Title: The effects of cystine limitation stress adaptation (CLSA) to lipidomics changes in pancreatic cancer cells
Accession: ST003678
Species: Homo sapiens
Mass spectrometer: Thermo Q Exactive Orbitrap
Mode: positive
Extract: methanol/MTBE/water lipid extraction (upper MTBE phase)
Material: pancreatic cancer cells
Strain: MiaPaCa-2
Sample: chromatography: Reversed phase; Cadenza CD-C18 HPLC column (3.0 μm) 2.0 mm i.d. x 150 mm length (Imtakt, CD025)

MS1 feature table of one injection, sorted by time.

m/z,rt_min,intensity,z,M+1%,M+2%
786.636,23.41,6.0e5,-,-,-
185.201,23.41,5.9e5,-,-,-
506.333,23.41,5.9e5,-,-,-
504.353,23.41,5.4e5,-,-,-
182.190,23.41,5.1e5,-,-,-
838.630,23.41,5.0e5,-,-,-
449.294,23.41,4.7e5,-,-,-
474.306,23.41,4.7e5,-,-,-
494.332,23.41,4.1e5,-,-,-
332.170,23.41,3.9e5,-,-,-
393.268,23.41,3.4e5,-,-,-
868.678,23.46,5.0e6,1,55,17
994.716,23.46,3.2e6,-,-,-
710.666,23.46,1.8e6,1,44,-
204.123,23.46,1.5e6,-,-,-
759.609,23.46,1.1e6,-,-,-
876.647,23.46,9.3e5,-,-,-
682.634,23.46,6.3e5,-,-,-
508.312,23.46,6.3e5,-,-,-
164.143,23.46,5.0e5,-,-,-
158.154,23.46,4.4e5,-,-,-
272.222,23.46,4.1e5,-,-,-
626.572,23.52,4.4e6,1,46,-
850.632,23.52,3.2e6,1,46,-
902.699,23.57,2.7e6,1,89,-
762.636,23.57,2.6e6,1,45,-
894.694,23.57,2.0e6,-,-,-
203.419,23.61,1.9e6,-,-,-
1108.771,23.61,1.7e6,-,-,-
695.702,23.61,1.1e6,-,-,-
998.750,23.61,1.0e6,-,-,-
203.670,23.61,5.2e5,-,-,-
230.139,23.61,3.5e5,-,-,-
706.574,23.64,4.8e6,1,45,-
788.650,23.64,3.7e6,1,44,-
852.683,23.64,3.6e6,1,59,21
620.597,23.64,2.9e6,1,34,-
824.675,23.64,2.8e6,2,54,-
813.747,23.64,2.6e6,-,-,-
921.713,23.64,9.4e5,-,-,-
